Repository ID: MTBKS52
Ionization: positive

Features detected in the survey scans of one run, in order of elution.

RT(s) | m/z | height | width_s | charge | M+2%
947 | 600.409 | 3.6e1 | 6 | - | -
947 | 602.577 | 3.5e1 | 6 | - | -
947 | 140.964 | 2.9e1 | 12 | - | -
947 | 560.516 | 2.9e1 | 6 | - | -
947 | 551.522 | 2.1e1 | 4 | - | -
947 | 136.023 | 1.4e1 | 4 | - | -
947 | 484.497 | 1.4e1 | 4 | - | -
947 | 365.270 | 3.6e1 | 6 | - | -
947 | 532.489 | 1.6e1 | 4 | - | -
947 | 467.265 | 9.5e0 | 5 | - | -
948 | 600.421 | 5.2e1 | 4 | 1 | -
948 | 604.584 | 4.6e1 | 6 | - | -
948 | 618.595 | 3.4e1 | 10 | - | -
948 | 453.790 | 3.3e1 | 9 | - | -
948 | 524.520 | 4.3e1 | 6 | - | -
948 | 526.534 | 3.7e1 | 22 | - | -
949 | 112.519 | 4.8e1 | 15 | - | -
949 | 634.621 | 3.0e1 | 7 | - | -
949 | 616.432 | 1.7e1 | 4 | - | -
949 | 114.016 | 1.6e1 | 12 | - | -
949 | 109.020 | 1.0e1 | 9 | - | -
949 | 594.589 | 4.9e1 | 6 | - | -
949 | 522.507 | 3.8e1 | 3 | - | -
949 | 484.401 | 2.4e1 | 8 | - | -
949 | 300.901 | 2.3e1 | 6 | - | -
950 | 538.531 | 5.5e1 | 17 | - | -
950 | 554.564 | 4.1e1 | 4 | - | -
950 | 579.560 | 2.4e1 | 7 | - | -
950 | 708.352 | 2.3e1 | 4 | - | -
950 | 470.473 | 1.6e1 | 13 | - | -
950 | 336.316 | 1.0e1 | 4 | - | -
950 | 510.497 | 4.6e1 | 4 | - | -
950 | 576.551 | 3.7e1 | 4 | - | -
950 | 596.604 | 3.1e1 | 11 | - | -
950 | 663.447 | 2.7e1 | 8 | - | -
950 | 284.912 | 2.2e1 | 6 | - | -
950 | 558.487 | 1.5e1 | 5 | - | -
951 | 590.564 | 5.6e1 | 8 | - | -
951 | 592.575 | 4.8e1 | 9 | - | -
951 | 663.464 | 2.2e1 | 4 | - | -
951 | 102.126 | 1.3e1 | 3 | - | -
951 | 517.125 | 1.2e1 | 5 | - | -
951 | 170.100 | 1.1e1 | 5 | - | -
951 | 675.658 | 9.1e0 | 3 | - | -
951 | 595.597 | 2.2e1 | 5 | - | -
952 | 182.191 | 3.2e1 | 7 | - | -
952 | 660.631 | 2.3e1 | 5 | - | -
952 | 579.573 | 2.3e1 | 3 | - | -
952 | 178.990 | 1.7e1 | 5 | - | -
952 | 736.344 | 1.7e1 | 3 | - | -
952 | 619.617 | 1.5e1 | 5 | - | -
952 | 500.508 | 1.1e1 | 4 | - | -
952 | 122.964 | 1.0e1 | 4 | - | -
952 | 508.480 | 3.3e1 | 4 | - | -
952 | 512.526 | 2.8e1 | 5 | - | -
952 | 520.486 | 2.0e1 | 6 | - | -
952 | 443.326 | 1.7e1 | 5 | - | -
953 | 580.578 | 5.0e1 | 10 | - | -
953 | 552.543 | 5.4e1 | 9 | - | -
953 | 576.543 | 4.7e1 | 5 | - | -
953 | 540.543 | 3.9e1 | 7 | - | -
953 | 146.980 | 3.0e1 | 5 | - | -
953 | 567.572 | 2.6e1 | 8 | - | -
954 | 608.611 | 3.0e1 | 5 | - | -
954 | 341.923 | 2.7e1 | 7 | - | -
954 | 112.091 | 1.9e1 | 4 | - | -
954 | 674.673 | 1.9e1 | 6 | - | -
954 | 564.551 | 5.6e1 | 9 | - | -
954 | 623.637 | 1.9e1 | 8 | - | -
954 | 666.681 | 1.2e1 | 4 | - | -
955 | 579.564 | 3.1e1 | 5 | - | -
955 | 650.649 | 2.6e1 | 7 | - | -
955 | 577.545 | 2.3e1 | 4 | - | -
955 | 498.501 | 1.9e1 | 5 | - | -
955 | 159.975 | 1.2e1 | 5 | - | -
955 | 601.422 | 4.5e1 | 3 | 1 | -
955 | 633.416 | 3.5e1 | 5 | - | -
955 | 615.413 | 2.8e1 | 5 | - | -
955 | 609.613 | 2.3e1 | 5 | - | -
955 | 535.511 | 1.8e1 | 6 | - | -
955 | 181.119 | 1.7e1 | 3 | - | -
956 | 574.517 | 2.9e1 | 4 | - | -
956 | 618.411 | 2.6e1 | 4 | - | -
956 | 480.453 | 1.6e1 | 4 | - | -
956 | 378.214 | 4.6e1 | 2 | - | -
956 | 604.585 | 4.4e1 | 5 | - | -
956 | 620.610 | 4.3e1 | 10 | 1 | -
956 | 568.572 | 4.1e1 | 11 | - | -
956 | 524.513 | 4.1e1 | 9 | - | -
956 | 146.984 | 3.3e1 | 8 | - | -
956 | 494.468 | 2.4e1 | 4 | - | -
956 | 642.580 | 1.6e1 | 6 | - | -
957 | 337.184 | 3.3e1 | 4 | - | -
957 | 115.967 | 2.6e1 | 9 | - | -
957 | 401.292 | 2.0e1 | 5 | - | -
957 | 514.534 | 1.6e1 | 5 | - | -
957 | 112.085 | 1.5e1 | 4 | - | -
957 | 380.215 | 5.1e1 | 4 | - | -
957 | 586.528 | 2.2e1 | 6 | - | -
957 | 638.665 | 2.2e1 | 4 | - | -
957 | 600.551 | 2.0e1 | 5 | - | -
957 | 572.502 | 1.2e1 | 3 | - | -
958 | 737.481 | 4.5e1 | 3 | - | -
958 | 644.618 | 2.9e1 | 4 | - | -
958 | 445.316 | 2.3e1 | 6 | - | -
958 | 464.409 | 1.6e1 | 4 | - | -
958 | 443.330 | 1.6e1 | 4 | - | -
958 | 690.687 | 1.5e1 | 3 | - | -
958 | 556.441 | 1.3e1 | 5 | - | -
958 | 521.498 | 1.3e1 | 12 | - | -
958 | 562.531 | 4.7e1 | 30 | - | -
958 | 540.553 | 4.4e1 | 6 | - | -
958 | 384.352 | 2.4e1 | 3 | - | -
959 | 554.568 | 4.4e1 | 5 | - | -
959 | 551.535 | 2.7e1 | 5 | - | -
959 | 660.637 | 2.6e1 | 6 | - | -
959 | 662.657 | 2.4e1 | 9 | - | -
959 | 611.642 | 2.2e1 | 5 | - | -
959 | 383.319 | 2.2e1 | 3 | - | -
959 | 395.232 | 1.7e1 | 3 | - | -
959 | 533.490 | 1.4e1 | 10 | - | -
959 | 564.547 | 5.5e1 | 15 | - | -
959 | 611.469 | 4.4e1 | 6 | - | -
959 | 241.893 | 3.7e1 | 5 | - | -
959 | 560.519 | 2.7e1 | 10 | - | -
959 | 567.567 | 2.7e1 | 3 | - | -
959 | 453.790 | 2.5e1 | 4 | - | -
959 | 607.592 | 1.8e1 | 5 | - | -
959 | 102.129 | 1.6e1 | 6 | - | -
959 | 625.652 | 1.5e1 | 4 | - | -
960 | 186.979 | 4.1e1 | 5 | - | -
960 | 593.586 | 3.1e1 | 4 | - | -
960 | 163.997 | 2.7e1 | 4 | - | -
960 | 539.548 | 2.0e1 | 6 | - | -
960 | 649.647 | 1.8e1 | 12 | - | -
960 | 341.932 | 1.7e1 | 5 | - | -
960 | 113.965 | 5.3e1 | 13 | - | -
960 | 548.521 | 4.0e1 | 6 | - | -
960 | 676.660 | 2.1e1 | 6 | - | -
960 | 470.466 | 1.4e1 | 7 | - | -
961 | 552.548 | 5.3e1 | 30 | - | -
961 | 664.664 | 2.3e1 | 4 | - | -
961 | 549.511 | 1.6e1 | 4 | - | -
962 | 550.538 | 5.1e1 | 6 | - | -
962 | 608.612 | 4.7e1 | 3 | 1 | -
962 | 565.548 | 3.5e1 | 11 | - | -
962 | 594.598 | 5.5e1 | 14 | - | -
962 | 582.602 | 3.7e1 | 7 | - | -
962 | 496.481 | 2.5e1 | 11 | - | -
962 | 484.504 | 1.4e1 | 7 | - | -
963 | 646.618 | 3.0e1 | 11 | - | -
963 | 357.264 | 2.4e1 | 10 | - | -
963 | 624.634 | 2.4e1 | 3 | - | -
963 | 660.438 | 2.3e1 | 2 | - | -
963 | 542.561 | 1.9e1 | 4 | - | -
963 | 286.915 | 1.1e1 | 4 | - | -
963 | 383.264 | 5.2e1 | 3 | - | -
963 | 317.215 | 4.2e1 | 4 | - | -
963 | 536.524 | 3.7e1 | 8 | - | -
963 | 569.586 | 2.4e1 | 5 | - | -
963 | 650.415 | 2.4e1 | 5 | - | -
963 | 508.480 | 2.3e1 | 5 | - | -
963 | 656.606 | 1.8e1 | 5 | - | -
964 | 592.583 | 5.6e1 | 14 | - | -
964 | 615.401 | 4.8e1 | 4 | - | -
964 | 317.209 | 2.7e1 | 5 | - | -
964 | 494.803 | 1.9e1 | 8 | - | -
964 | 250.179 | 6.0e1 | 5 | - | -
964 | 113.018 | 2.8e1 | 13 | - | -
964 | 636.640 | 2.6e1 | 5 | - | -
964 | 115.968 | 1.8e1 | 6 | - | -
964 | 643.591 | 1.1e1 | 6 | - | -
965 | 275.279 | 4.9e1 | 5 | - | -
965 | 409.233 | 2.4e1 | 3 | - | -
965 | 553.552 | 2.2e1 | 9 | - | -
965 | 528.415 | 1.8e1 | 13 | - | -
965 | 310.814 | 4.6e1 | 3 | - | -
965 | 536.515 | 4.5e1 | 13 | 1 | -
965 | 332.297 | 3.8e1 | 4 | - | -
965 | 140.961 | 1.8e1 | 4 | - | -
965 | 633.608 | 1.8e1 | 4 | - | -
965 | 523.500 | 1.8e1 | 6 | - | -
965 | 311.860 | 1.1e1 | 4 | - | -
966 | 222.150 | 6.2e1 | 2 | - | -
966 | 608.614 | 3.9e1 | 3 | - | -
966 | 554.561 | 3.8e1 | 5 | - | -
966 | 607.593 | 3.3e1 | 7 | - | -
966 | 618.605 | 3.2e1 | 5 | - | -
966 | 110.520 | 1.6e1 | 10 | - | -
967 | 145.957 | 2.2e1 | 5 | - | -
967 | 103.955 | 2.1e1 | 11 | - | -
967 | 584.611 | 1.4e1 | 2 | - | -
967 | 137.965 | 1.1e1 | 5 | - | -
967 | 122.969 | 9.1e0 | 5 | - | -
967 | 576.548 | 3.7e1 | 4 | - | -
967 | 811.493 | 3.3e1 | 4 | - | -
967 | 596.606 | 3.2e1 | 7 | - | -
967 | 540.543 | 3.2e1 | 4 | - | -
967 | 567.574 | 2.8e1 | 5 | - | -
967 | 546.499 | 1.9e1 | 6 | - | -
967 | 549.505 | 1.9e1 | 4 | - | -
968 | 562.529 | 4.4e1 | 6 | - | -
968 | 593.594 | 2.9e1 | 5 | - | -
968 | 339.342 | 2.1e1 | 5 | - | -
968 | 715.177 | 1.8e1 | 3 | - | -
968 | 500.508 | 1.7e1 | 4 | - | -
968 | 492.453 | 1.0e1 | 4 | - | -
968 | 606.600 | 4.7e1 | 17 | - | -
968 | 582.594 | 4.5e1 | 12 | - | -
968 | 568.578 | 3.9e1 | 3 | - | -
968 | 650.663 | 2.7e1 | 4 | 1 | -
968 | 498.498 | 2.5e1 | 6 | - | -
969 | 243.888 | 3.0e1 | 10 | - | -
969 | 660.639 | 2.7e1 | 6 | - | -
969 | 484.486 | 1.6e1 | 5 | - | -
969 | 138.976 | 1.6e1 | 6 | - | -
969 | 507.294 | 1.2e1 | 5 | - | -
969 | 636.630 | 3.5e1 | 5 | - | -
969 | 163.993 | 2.5e1 | 5 | - | -
969 | 140.963 | 2.0e1 | 7 | - | -
969 | 484.385 | 1.8e1 | 5 | - | -
969 | 589.556 | 1.8e1 | 5 | - | -
969 | 217.105 | 1.6e1 | 5 | - | -
969 | 577.544 | 1.5e1 | 5 | - | -
970 | 648.634 | 2.8e1 | 9 | - | -
970 | 602.432 | 2.8e1 | 2 | - | -
970 | 623.631 | 2.4e1 | 5 | - | -
970 | 644.617 | 1.9e1 | 2 | - | -
970 | 331.216 | 1.2e1 | 4 | - | -
970 | 424.360 | 1.2e1 | 3 | - | -
970 | 286.908 | 1.1e1 | 5 | - | -
970 | 538.531 | 5.0e1 | 20 | 1 | -
970 | 620.603 | 4.1e1 | 6 | - | -
970 | 663.446 | 3.0e1 | 5 | - | -
970 | 579.553 | 2.4e1 | 4 | - | -
970 | 662.649 | 2.3e1 | 4 | - | -
971 | 578.559 | 4.8e1 | 4 | - | -
971 | 595.609 | 2.5e1 | 5 | - | -
971 | 637.644 | 2.3e1 | 7 | - | -
971 | 158.958 | 1.9e1 | 3 | - | -
971 | 686.676 | 1.3e1 | 4 | - | -
971 | 575.534 | 1.3e1 | 4 | - | -
972 | 590.557 | 4.3e1 | 5 | - | -
972 | 630.601 | 3.4e1 | 3 | - | -
972 | 579.567 | 3.3e1 | 11 | - | -
972 | 648.646 | 2.9e1 | 14 | - | -
972 | 534.498 | 2.6e1 | 7 | - | -
972 | 565.543 | 2.0e1 | 5 | - | -
972 | 617.585 | 1.8e1 | 6 | - | -
972 | 688.697 | 1.5e1 | 4 | - | -
972 | 604.574 | 4.9e1 | 4 | - | -
972 | 548.516 | 4.1e1 | 6 | - | -
972 | 526.526 | 3.4e1 | 8 | - | -
972 | 650.655 | 2.9e1 | 2 | - | -
972 | 532.484 | 2.1e1 | 3 | - | -
973 | 601.433 | 5.7e1 | 3 | - | -
973 | 140.994 | 3.6e1 | 5 | - | -
973 | 593.583 | 2.8e1 | 4 | - | -
973 | 145.956 | 2.6e1 | 4 | - | -
973 | 495.344 | 1.3e1 | 5 | - | -
973 | 514.521 | 1.1e1 | 5 | - | -
973 | 620.616 | 4.1e1 | 4 | - | -
973 | 607.609 | 2.3e1 | 7 | - | -
973 | 435.279 | 2.2e1 | 5 | - | -
973 | 212.202 | 2.0e1 | 3 | - | -
973 | 523.505 | 1.4e1 | 4 | - | -
974 | 566.554 | 5.1e1 | 7 | - | -
974 | 618.595 | 4.3e1 | 10 | - | -
974 | 633.398 | 1.8e1 | 4 | - | -
974 | 598.632 | 1.2e1 | 5 | - | -
974 | 268.230 | 5.7e1 | 3 | - | -
974 | 634.626 | 4.1e1 | 11 | - | -
974 | 576.542 | 4.0e1 | 10 | - | -
974 | 568.587 | 3.2e1 | 5 | - | -
974 | 595.597 | 2.7e1 | 7 | - | -
974 | 569.576 | 1.8e1 | 7 | - | -
974 | 457.338 | 1.7e1 | 6 | - | -
975 | 564.546 | 5.0e1 | 13 | - | -
975 | 113.967 | 3.5e1 | 2 | - | -
975 | 553.556 | 2.5e1 | 7 | - | -
975 | 567.570 | 2.4e1 | 10 | - | -
975 | 525.516 | 2.2e1 | 3 | - | -
975 | 577.562 | 1.7e1 | 5 | - | -
975 | 380.339 | 1.3e1 | 6 | - | -
975 | 606.595 | 4.7e1 | 7 | - | -
975 | 317.212 | 1.7e1 | 3 | - | -
975 | 518.470 | 1.5e1 | 4 | - | -
975 | 547.391 | 9.6e0 | 4 | - | -
976 | 102.129 | 2.6e1 | 12 | - | -
976 | 555.570 | 1.7e1 | 4 | - | -
976 | 567.422 | 1.7e1 | 4 | - | -
976 | 605.449 | 9.1e0 | 4 | - | -
976 | 620.601 | 4.5e1 | 6 | - | -
976 | 634.615 | 3.2e1 | 5 | - | -
976 | 241.889 | 3.0e1 | 3 | - | -
976 | 145.959 | 2.3e1 | 5 | - | -
976 | 586.529 | 2.1e1 | 3 | - | -
976 | 371.284 | 1.3e1 | 2 | - | -
976 | 639.675 | 1.2e1 | 5 | - | -
977 | 632.606 | 3.2e1 | 4 | - | -
977 | 647.626 | 2.0e1 | 6 | - | -
977 | 549.514 | 1.9e1 | 6 | - | -
977 | 561.528 | 1.7e1 | 4 | - | -
977 | 715.192 | 1.4e1 | 10 | - | -
977 | 100.014 | 1.3e1 | 8 | - | -
977 | 594.587 | 5.1e1 | 4 | - | -
977 | 113.963 | 2.7e1 | 3 | - | -
977 | 138.993 | 1.7e1 | 7 | - | -
978 | 512.524 | 3.3e1 | 11 | - | -
978 | 593.580 | 3.1e1 | 7 | - | -
978 | 534.494 | 2.5e1 | 6 | - | -
978 | 665.450 | 1.8e1 | 5 | - | -
978 | 136.025 | 1.7e1 | 8 | - | -
978 | 541.554 | 1.4e1 | 4 | - | -
978 | 103.958 | 3.2e1 | 30 | - | -
978 | 385.301 | 2.6e1 | 7 | - | -
978 | 140.998 | 2.6e1 | 7 | - | -
979 | 182.195 | 3.6e1 | 6 | - | -
979 | 635.155 | 3.5e1 | 3 | - | -
979 | 596.607 | 3.2e1 | 14 | - | -
979 | 591.578 | 1.7e1 | 3 | - | -
979 | 371.282 | 2.1e1 | 2 | - | -
979 | 664.673 | 2.1e1 | 5 | - | -
979 | 542.566 | 1.5e1 | 5 | - | -
980 | 524.515 | 2.9e1 | 6 | - | -
980 | 113.967 | 2.6e1 | 12 | - | -
980 | 574.538 | 2.6e1 | 4 | - | -
980 | 619.604 | 2.4e1 | 3 | - | -
980 | 443.332 | 2.2e1 | 6 | - | -
980 | 678.694 | 1.9e1 | 6 | - | -
980 | 110.521 | 9.1e0 | 8 | - | -
980 | 680.713 | 9.1e0 | 7 | - | -
980 | 526.525 | 3.6e1 | 7 | - | -
981 | 634.624 | 3.1e1 | 3 | - | -
981 | 401.292 | 3.1e1 | 4 | - | -
981 | 636.644 | 2.3e1 | 3 | - | -
981 | 614.565 | 2.1e1 | 10 | - | -
981 | 492.449 | 1.4e1 | 4 | - | -
981 | 578.563 | 4.4e1 | 3 | - | -
981 | 357.259 | 3.6e1 | 9 | - | -
981 | 319.301 | 3.3e1 | 4 | - | -
981 | 622.619 | 3.3e1 | 4 | - | -
981 | 528.557 | 1.3e1 | 10 | - | -
981 | 629.580 | 1.3e1 | 4 | - | -
982 | 182.192 | 4.1e1 | 39 | - | -
982 | 576.546 | 3.9e1 | 12 | - | -
982 | 629.270 | 3.4e1 | 3 | - | -
982 | 574.530 | 2.7e1 | 4 | - | -
982 | 656.598 | 2.0e1 | 9 | - | -
982 | 541.549 | 1.4e1 | 6 | - | -
982 | 407.344 | 1.4e1 | 6 | - | -
982 | 610.624 | 2.3e1 | 8 | - | -
983 | 562.522 | 3.5e1 | 4 | - | -
983 | 925.639 | 3.5e1 | 4 | - | -
983 | 926.629 | 2.8e1 | 4 | - | -
983 | 542.557 | 1.8e1 | 6 | - | -
983 | 142.991 | 1.4e1 | 5 | - | -
983 | 471.837 | 1.1e1 | 4 | - | -
983 | 594.596 | 5.5e1 | 11 | 1 | -
983 | 608.609 | 4.5e1 | 11 | - | -
983 | 401.286 | 3.7e1 | 10 | - | -
983 | 621.618 | 1.7e1 | 3 | - | -
983 | 136.021 | 1.6e1 | 5 | - | -
983 | 145.960 | 1.3e1 | 2 | - | -
984 | 580.591 | 5.5e1 | 5 | - | -
984 | 582.590 | 3.5e1 | 4 | - | -
984 | 569.593 | 1.8e1 | 4 | - | -
984 | 751.524 | 1.7e1 | 4 | - | -
984 | 300.903 | 1.1e1 | 11 | - | -
984 | 595.583 | 2.5e1 | 6 | - | -
984 | 508.477 | 2.4e1 | 5 | - | -
984 | 690.689 | 1.3e1 | 4 | - | -
985 | 550.533 | 3.4e1 | 5 | - | -
985 | 648.634 | 3.2e1 | 5 | - | -
985 | 632.609 | 2.9e1 | 3 | - | -
985 | 662.652 | 2.8e1 | 3 | - | -
985 | 634.636 | 2.7e1 | 3 | - | -
985 | 569.570 | 1.9e1 | 6 | - | -
985 | 881.621 | 5.9e1 | 4 | 1 | -
985 | 578.554 | 4.3e1 | 5 | - | -
985 | 550.526 | 3.0e1 | 4 | - | -
985 | 341.267 | 2.1e1 | 3 | - | -
986 | 567.579 | 2.0e1 | 6 | - | -
986 | 647.634 | 1.5e1 | 8 | - | -
986 | 928.234 | 1.2e1 | 4 | - | -
986 | 673.646 | 9.1e0 | 6 | - | -
986 | 580.569 | 4.7e1 | 5 | - | -
986 | 158.962 | 1.6e1 | 8 | - | -
987 | 832.642 | 2.4e1 | 4 | - | -
987 | 494.813 | 1.7e1 | 13 | - | -
987 | 623.622 | 1.4e1 | 4 | - | -
987 | 559.505 | 1.1e1 | 6 | - | -
987 | 837.587 | 5.9e1 | 4 | - | -
987 | 604.583 | 3.6e1 | 4 | - | -
987 | 548.514 | 2.8e1 | 3 | - | -
987 | 534.502 | 2.7e1 | 5 | - | -
987 | 471.341 | 1.4e1 | 5 | - | -
987 | 105.957 | 1.4e1 | 5 | - | -
987 | 506.471 | 1.4e1 | 4 | - | -
987 | 679.435 | 1.3e1 | 5 | - | -
